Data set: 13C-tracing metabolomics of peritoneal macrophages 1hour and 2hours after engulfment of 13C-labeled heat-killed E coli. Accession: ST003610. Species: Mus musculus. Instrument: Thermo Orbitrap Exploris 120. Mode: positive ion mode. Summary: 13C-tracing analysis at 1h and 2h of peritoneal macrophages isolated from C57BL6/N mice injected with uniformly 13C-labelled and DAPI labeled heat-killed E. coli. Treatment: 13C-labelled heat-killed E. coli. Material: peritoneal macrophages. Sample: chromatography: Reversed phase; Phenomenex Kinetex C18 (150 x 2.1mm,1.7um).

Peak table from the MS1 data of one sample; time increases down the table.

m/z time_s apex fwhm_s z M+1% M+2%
354.932 225 4.5e5 3 - - -
94.546 225 4.4e5 4 - - -
480.721 225 4.2e5 2 - - -
92.006 225 4.1e5 4 - - -
507.749 225 4.1e5 1 - - -
409.725 225 4.0e5 3 - - -
264.873 225 4.0e5 3 - - -
98.016 225 4.0e5 2 - - -
334.911 225 3.8e5 1 - - -
114.558 225 3.7e5 2 - - -
296.966 225 3.6e5 3 - - -
255.939 225 3.5e5 3 - - -
123.041 225 3.3e5 3 - - -
168.976 225 2.8e5 3 - - -
182.022 225 2.4e5 2 - - -
446.779 225 2.1e5 1 - - -
272.902 225 1.9e5 4 - - -
407.756 225 1.2e6 3 2 56 -
151.035 225 1.2e6 2 - - -
145.954 225 1.1e6 2 - - -
142.991 225 1.1e6 2 - - -
359.819 225 1.0e6 4 - - -
133.530 225 9.1e5 4 - - -
120.026 225 8.6e5 3 - - -
167.986 225 8.6e5 3 - - -
100.011 225 8.1e5 2 - - -
185.983 225 8.1e5 2 - - -
433.819 225 7.8e5 2 - - -
200.972 225 7.6e5 7 - - -
286.892 225 7.4e5 2 - - -
143.981 225 7.4e5 3 - - -
73.532 225 7.0e5 4 - - -
133.033 225 6.8e5 1 - - -
78.999 225 6.5e5 1 - - -
119.528 225 6.5e5 3 - - -
366.798 225 6.5e5 2 - - -
108.518 225 5.5e5 2 - - -
405.824 225 5.1e5 2 - - -
309.895 225 4.8e5 2 - - -
101.012 225 4.7e5 3 - - -
187.981 225 4.7e5 2 - - -
132.032 225 4.1e5 3 - - -
505.749 225 3.8e5 4 - - -
417.847 225 3.8e5 3 - - -
409.820 225 3.6e5 2 - - -
100.932 225 3.3e5 3 - - -
102.509 225 3.3e5 1 - - -
331.914 225 2.8e5 2 - - -
248.457 225 2.8e5 2 - - -
302.921 225 2.6e5 2 - - -
538.723 225 2.5e5 2 - - -
160.970 225 2.4e5 5 - - -
158.973 225 2.3e5 2 - - -
114.518 225 2.0e5 2 - - -
307.900 225 1.1e6 2 - - -
420.764 225 9.6e5 2 2 49 -
102.536 225 9.6e5 3 - - -
183.982 225 8.8e5 4 - - -
101.509 225 8.8e5 3 - - -
246.862 225 8.7e5 4 - - -
303.904 225 8.0e5 2 - - -
97.969 225 7.8e5 2 - - -
228.008 225 7.7e5 2 - - -
140.962 225 7.5e5 2 - - -
203.022 225 7.3e5 4 - - -
112.517 225 7.1e5 3 - - -
327.918 225 6.5e5 2 - - -
312.943 225 6.1e5 2 - - -
154.486 225 6.1e5 2 - - -
400.766 225 5.4e5 3 2 57 -
174.999 225 5.2e5 2 - - -
112.967 225 5.0e5 2 - - -
197.001 225 4.3e5 6 - - -
190.978 225 4.1e5 3 - - -
131.034 225 3.9e5 4 - - -
464.723 225 3.8e5 3 - - -
653.680 225 3.5e5 2 - - -
121.023 225 3.2e5 3 - - -
435.819 225 3.1e5 2 - - -
291.890 225 3.1e5 2 - - -
133.974 225 2.9e5 2 - - -
152.047 225 2.8e5 2 - - -
455.827 225 2.8e5 3 - - -
83.536 225 2.7e5 1 - - -
422.732 225 2.5e5 2 - - -
104.031 225 2.4e5 5 - - -
401.727 225 2.4e5 2 - - -
208.015 225 2.2e5 2 - - -
318.908 225 1.9e5 3 - - -
300.921 225 1.8e5 3 - - -
210.013 225 1.7e5 2 - - -
82.053 225 1.7e5 3 - - -
200.000 225 1.1e6 6 - - -
175.492 225 7.4e5 3 2 30 -
157.974 225 7.3e5 6 - - -
433.298 225 6.8e5 4 - - -
185.997 225 6.2e5 3 - - -
123.049 225 5.7e5 1 - - -
153.993 225 5.6e5 3 - - -
91.028 225 5.4e5 2 - - -
